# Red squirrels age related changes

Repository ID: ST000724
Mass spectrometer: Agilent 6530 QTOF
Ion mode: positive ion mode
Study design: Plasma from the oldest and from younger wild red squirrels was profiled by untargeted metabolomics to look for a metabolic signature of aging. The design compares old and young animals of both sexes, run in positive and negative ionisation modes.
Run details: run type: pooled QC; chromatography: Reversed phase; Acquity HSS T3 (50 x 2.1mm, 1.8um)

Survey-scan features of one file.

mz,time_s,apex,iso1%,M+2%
337.233,1165,2.6e3,-,-
403.214,1165,3.7e3,-,-
493.153,1165,3.3e3,-,-
665.374,1165,2.9e3,-,-
313.093,1165,2.8e3,-,-
483.198,1165,2.4e3,-,-
456.260,1166,1.2e4,33,-
263.200,1166,7.6e3,-,-
239.095,1166,7.6e3,24,-
523.185,1166,4.6e3,32,-
421.225,1166,3.2e3,-,-
492.145,1166,2.8e3,-,-
441.298,1166,3.1e3,-,-
777.736,1166,2.8e3,-,-
400.306,1167,7.4e3,32,-
415.213,1167,2.4e3,-,-
437.195,1167,7.3e3,29,-
872.573,1167,3.0e3,-,-
755.386,1167,2.9e3,-,-
972.350,1167,2.5e3,-,-
435.290,1167,2.4e3,-,-
850.552,1167,2.3e3,-,-
634.416,1168,9.3e3,36,-
997.373,1168,6.6e3,-,-
848.428,1168,6.4e3,-,-
529.314,1168,4.6e3,38,-
389.200,1168,3.5e3,29,-
406.224,1168,2.6e3,-,-
307.156,1168,8.1e3,19,-
872.946,1168,5.9e3,-,-
997.786,1168,4.8e3,-,-
872.700,1168,4.6e3,95,-
997.925,1168,4.3e3,-,-
969.496,1169,1.3e4,-,-
997.227,1169,5.2e3,-,-
997.947,1169,3.7e3,-,-
873.319,1169,3.2e3,-,-
998.068,1169,2.9e3,-,-
873.453,1169,2.5e3,-,-
335.223,1169,5.8e3,-,-
873.072,1169,5.7e3,-,-
968.645,1169,3.1e3,-,-
357.202,1169,2.3e3,-,-
968.936,1170,1.5e4,-,-
848.311,1170,9.6e3,-,-
968.793,1170,7.9e3,-,-
997.653,1170,6.7e3,-,-
847.816,1170,5.6e3,-,-
969.922,1170,3.7e3,-,-
848.684,1170,3.6e3,-,-
776.175,1170,2.8e3,-,-
277.180,1170,2.7e3,-,-
271.135,1170,2.6e3,-,-
847.939,1170,9.1e3,89,-
997.515,1170,7.5e3,-,-
997.660,1170,6.9e3,-,-
848.795,1170,2.4e3,-,-
293.209,1171,9.1e3,25,-
309.207,1171,7.4e3,23,-
969.777,1171,5.9e3,-,-
972.486,1171,2.4e3,-,-
848.188,1171,1.2e4,-,-
848.067,1171,1.1e4,-,-
331.189,1171,9.4e3,20,-
969.637,1171,9.3e3,-,-
848.557,1171,5.9e3,-,-
872.827,1171,5.3e3,-,-
754.052,1171,3.7e3,-,-
754.165,1171,3.3e3,-,-
129.982,1171,2.5e3,-,-
976.920,1171,2.5e3,-,-
997.802,1172,4.9e3,-,-
235.168,1172,3.3e3,-,-
753.945,1172,3.6e3,73,-
873.080,1174,4.3e3,-,-
512.336,1174,8.9e3,31,-
534.316,1174,4.7e3,29,-
338.266,1175,5.8e3,-,-
359.219,1176,4.4e3,28,-
458.346,1176,2.9e3,-,-
140.994,1177,3.4e3,-,-
289.179,1177,2.4e3,-,-
303.158,1178,1.4e4,18,-
722.277,1178,3.7e3,-,-
263.166,1178,3.7e3,-,-
997.518,1179,3.4e3,-,-
298.272,1179,2.4e3,-,-
298.274,1180,2.7e3,-,-
371.208,1180,3.3e3,-,-
983.673,1181,6.7e3,58,33
565.306,1181,3.2e3,34,-
983.684,1181,5.7e3,68,38
311.219,1182,2.5e3,-,-
293.209,1183,8.9e3,23,-
313.237,1183,4.2e3,-,-
295.224,1183,3.5e3,-,-
850.060,1183,2.8e3,-,-
285.221,1183,2.5e3,-,-
277.204,1183,2.4e3,-,-
606.341,1184,6.2e3,38,-
301.216,1184,4.8e3,26,-
947.953,1184,2.6e3,-,-
333.206,1184,2.4e3,-,-
513.319,1186,9.1e3,34,-
331.190,1186,1.4e4,20,-
291.196,1186,8.8e3,21,-
971.220,1186,3.4e3,-,-
455.315,1186,2.3e3,-,-
849.817,1187,2.6e3,-,-
267.194,1188,5.5e3,-,-
227.201,1188,3.8e3,-,-
399.202,1188,2.7e3,-,-
435.200,1188,8.5e3,24,-
191.179,1189,3.5e3,-,-
852.816,1189,2.9e3,-,-
359.219,1189,2.7e3,-,-
357.205,1191,4.6e3,-,-
221.152,1191,3.1e3,-,-
239.165,1192,9.1e3,20,-
606.343,1192,5.7e3,36,-
372.311,1192,3.6e3,-,-
937.915,1192,2.9e3,-,-
332.279,1194,3.0e3,-,-
142.969,1195,3.8e3,-,-
291.193,1196,5.3e3,-,-
303.161,1197,4.1e3,-,-
279.196,1197,2.4e3,-,-
265.179,1198,4.1e3,-,-
301.179,1198,7.5e3,21,-
185.153,1198,2.4e3,-,-
296.222,1199,5.3e3,-,-
297.236,1199,2.5e3,-,-
923.011,1199,2.4e3,-,-
420.279,1199,2.5e3,-,-
311.126,1200,2.8e3,-,-
372.206,1201,3.1e3,-,-
433.177,1201,2.5e3,-,-
851.548,1201,4.3e3,-,-
622.304,1201,3.4e3,43,-
339.249,1201,3.3e3,-,-
612.292,1201,3.3e3,41,-
624.312,1201,2.4e3,-,-
565.305,1202,1.5e4,36,9
606.335,1202,6.3e3,46,-
299.119,1202,5.4e3,-,-
445.332,1202,5.0e3,32,-
961.704,1202,4.9e3,67,-
463.341,1202,4.7e3,-,-
252.129,1202,3.8e3,-,-
331.213,1202,2.6e3,-,-
597.326,1202,2.6e3,-,-
598.321,1202,2.3e3,-,-
307.188,1203,2.4e3,-,-
307.191,1204,2.5e3,-,-
372.312,1205,3.6e3,-,-
356.279,1205,2.3e3,-,-
330.249,1206,5.5e3,-,-
142.969,1206,3.7e3,-,-
354.247,1207,5.5e3,38,-
289.180,1207,4.7e3,-,-
381.262,1207,4.1e3,30,-
227.199,1207,3.0e3,-,-
239.166,1208,9.9e3,-,-
267.194,1208,4.0e3,-,-
333.206,1208,3.8e3,-,-
186.983,1208,3.7e3,-,-
522.287,1208,3.5e3,35,-
336.225,1208,2.7e3,-,-
464.284,1209,7.7e3,32,-
129.981,1209,2.6e3,-,-
99.970,1211,3.7e3,-,-
432.332,1212,1.0e4,33,-
259.190,1212,4.9e3,-,-
147.065,1212,3.8e3,-,-
305.175,1212,3.6e3,-,-
522.290,1212,2.9e3,-,-
129.054,1213,4.8e3,-,-
221.154,1213,3.0e3,-,-
249.185,1213,1.0e4,17,-
167.019,1213,5.2e3,-,-
365.136,1213,2.9e3,30,-
301.143,1214,5.1e3,25,-
181.158,1215,3.5e3,-,-
295.225,1215,3.1e3,-,-
241.181,1215,1.3e4,18,-
143.961,1216,9.9e3,-,-
381.262,1217,5.1e3,25,-
167.013,1217,4.7e3,-,-
289.253,1217,2.5e3,-,-
267.194,1218,3.5e3,-,-
225.149,1219,1.1e4,12,-
291.194,1219,2.7e3,-,-
635.377,1220,2.9e3,38,-
415.282,1220,2.9e3,39,-
577.370,1220,2.4e3,43,-
577.375,1221,2.3e3,44,-
425.230,1222,2.6e3,-,-
239.166,1223,5.4e3,21,-
261.147,1223,8.5e3,16,-
221.156,1223,2.7e3,-,-
279.231,1224,7.0e3,23,-
297.243,1224,6.3e3,20,-
315.253,1224,6.1e3,27,-
950.801,1224,3.4e3,-,-
221.153,1224,2.9e3,-,-
353.208,1224,2.4e3,-,-
955.465,1224,3.1e3,-,-
404.265,1225,4.9e3,25,-
244.227,1225,3.8e3,22,-
953.350,1225,3.0e3,-,-
953.246,1225,3.0e3,-,-
266.209,1226,2.7e3,-,-
950.909,1226,2.5e3,-,-
295.192,1226,3.6e3,-,-
343.225,1228,3.3e3,-,-
251.200,1228,2.5e3,-,-
291.194,1228,4.6e3,21,-
391.280,1229,2.5e3,-,-
413.269,1229,4.2e3,28,-
503.334,1230,3.0e3,29,-
499.304,1230,2.5e3,-,-
200.201,1232,5.6e3,-,-
263.200,1232,3.4e3,-,-
614.334,1232,2.6e3,39,-
205.195,1232,1.3e4,23,-
416.266,1232,6.7e3,25,-
303.195,1232,3.9e3,-,-
636.317,1232,3.0e3,56,-
437.191,1232,2.4e3,-,-
142.970,1233,3.3e3,-,-
251.164,1233,7.6e3,-,-
229.181,1234,2.9e3,-,-
373.274,1236,6.3e3,31,-
355.263,1236,4.0e3,-,-
356.263,1236,3.3e3,-,-
431.278,1237,1.1e4,-,-
422.323,1237,3.3e3,-,-
365.137,1237,1.3e4,23,5
301.217,1237,9.6e3,23,-
455.334,1237,3.8e3,32,-
432.293,1237,3.3e3,-,-
163.075,1237,3.2e3,-,-
365.139,1238,1.3e4,24,6
990.353,1238,2.5e3,-,-
990.111,1238,3.6e3,-,-
992.729,1238,3.4e3,-,-
989.988,1239,3.9e3,-,-
319.228,1240,5.1e3,32,-
359.221,1241,7.3e3,-,-
339.248,1241,2.9e3,-,-
355.227,1242,3.1e3,-,-
415.282,1242,3.1e3,-,-
357.276,1242,3.1e3,28,-
339.193,1242,3.0e3,-,-
317.212,1242,5.6e3,-,-
339.196,1242,3.1e3,-,-
398.327,1243,3.6e3,38,-
289.156,1243,2.8e3,-,-
300.290,1244,1.0e4,22,-
289.159,1244,2.5e3,-,-
545.182,1245,3.8e3,33,-
567.163,1245,9.8e3,34,8
96.962,1245,3.0e3,-,-
142.970,1246,3.2e3,-,-
291.194,1246,2.5e3,-,-
337.234,1246,2.9e3,-,-
397.222,1248,4.5e3,-,-
279.163,1248,1.2e4,22,-
211.110,1251,5.5e3,-,-
373.230,1251,2.5e3,-,-
555.322,1252,3.1e3,-,-
446.348,1253,1.4e4,32,7
385.221,1253,3.9e3,-,-
293.209,1253,2.5e3,-,-
313.144,1253,1.0e4,22,-
91.055,1253,3.3e3,-,-
941.092,1254,2.6e3,-,-
937.974,1255,3.7e3,-,-
961.140,1255,3.2e3,-,-
937.592,1255,6.4e3,-,-
937.876,1255,4.7e3,-,-
850.609,1255,3.3e3,-,-
850.441,1256,5.0e3,-,-
463.272,1256,2.6e3,-,-
579.294,1258,1.5e4,35,9
149.023,1258,1.3e4,-,-
469.293,1258,6.0e3,31,-
447.313,1258,5.6e3,36,-
330.337,1259,3.3e3,-,-
315.197,1261,9.0e3,23,-
337.177,1262,7.1e3,-,-
515.371,1264,7.6e3,32,-
385.222,1265,7.4e3,22,-
501.318,1265,5.1e3,34,-
345.237,1265,3.7e3,-,-
197.191,1265,2.6e3,-,-
378.241,1266,8.1e3,26,-
403.246,1267,1.0e4,-,-
302.306,1267,5.9e3,-,-
381.265,1267,2.9e3,-,-
424.342,1268,3.4e3,-,-
975.385,1268,2.8e3,-,-
874.032,1270,7.2e3,-,-
974.151,1270,5.3e3,-,-
874.230,1270,4.0e3,-,-
873.936,1271,9.0e3,-,-
401.233,1271,2.5e3,34,-
301.217,1273,5.4e3,-,-
975.366,1273,2.5e3,-,-
275.166,1274,3.1e3,-,-
333.205,1275,4.5e3,-,-
253.213,1275,4.4e3,-,-
455.313,1275,3.8e3,-,-
403.247,1275,2.9e3,26,26
476.278,1276,5.9e3,-,-
184.986,1276,4.3e3,-,-
337.235,1276,3.8e3,-,-
183.173,1277,8.8e3,-,-
243.195,1277,8.2e3,-,-
540.364,1277,6.1e3,-,-
281.244,1277,5.3e3,-,-
562.345,1277,3.3e3,30,-
357.204,1277,9.5e3,26,-
309.203,1277,8.9e3,-,-
411.308,1278,3.8e3,-,-
277.215,1280,2.4e3,-,-
402.354,1281,2.9e3,-,-
353.233,1282,3.8e3,-,-
533.271,1282,3.7e3,-,-
413.266,1282,9.0e3,-,-
373.270,1282,2.6e3,-,-
275.162,1283,5.6e3,-,-
427.282,1283,5.4e3,27,-
372.345,1283,3.6e3,34,-
223.133,1284,4.2e3,-,-
468.309,1285,6.4e3,-,-
490.291,1285,3.7e3,38,-
492.309,1285,3.0e3,49,-
436.285,1286,3.1e3,34,-
293.208,1287,1.1e4,21,-
335.220,1288,3.9e3,-,-
253.214,1288,2.4e3,-,-
255.231,1288,7.6e3,18,-
370.294,1288,6.8e3,36,-
297.241,1288,5.1e3,25,-
247.226,1289,4.0e3,18,-
141.959,1290,1.2e4,-,-
414.358,1290,3.5e3,-,-
337.238,1290,3.4e3,24,-
182.983,1291,3.1e3,-,-
373.241,1291,2.4e3,-,-
289.178,1291,7.5e3,19,-
421.234,1291,7.4e3,22,-
249.185,1291,3.4e3,-,-
408.310,1292,5.2e3,-,-
399.248,1292,4.5e3,30,-
323.221,1293,2.9e3,-,-
307.229,1293,2.7e3,-,-
427.282,1293,1.3e4,27,-
777.403,1293,8.4e3,49,16
493.358,1293,5.9e3,36,-
405.297,1293,3.8e3,38,-
140.961,1293,2.3e3,-,-
427.286,1294,1.2e4,29,-
561.378,1294,6.2e3,40,10
158.998,1294,5.3e3,-,-
398.363,1294,4.3e3,41,-
293.209,1294,1.1e4,20,-
299.203,1294,3.9e3,-,-
253.215,1294,2.6e3,-,-
113.964,1294,2.3e3,-,-
313.235,1295,7.4e3,-,-
375.250,1295,2.6e3,-,-
325.235,1295,2.5e3,-,-
349.235,1296,1.3e4,20,-
280.234,1296,6.5e3,26,-
443.266,1297,3.4e3,-,-
351.250,1297,6.3e3,-,-
126.981,1297,4.7e3,-,-
97.969,1298,2.3e3,-,-
579.423,1298,7.5e3,35,-
343.224,1299,6.5e3,21,-
253.631,1299,5.9e3,32,-
287.237,1299,4.3e3,24,-
165.128,1299,3.4e3,-,-
368.351,1299,2.6e3,37,-
440.315,1300,4.8e3,-,-
357.261,1300,3.9e3,-,-
110.009,1300,2.9e3,-,-
503.334,1300,5.5e3,29,-
289.180,1301,4.0e3,22,-
172.976,1301,3.5e3,-,-
341.210,1301,1.3e4,20,-
325.217,1302,8.0e3,24,-
255.230,1302,3.8e3,-,-
329.246,1302,3.2e3,-,-
285.225,1302,2.9e3,-,-
399.237,1302,5.1e3,26,-
455.283,1302,5.0e3,33,-
128.987,1302,3.4e3,-,-
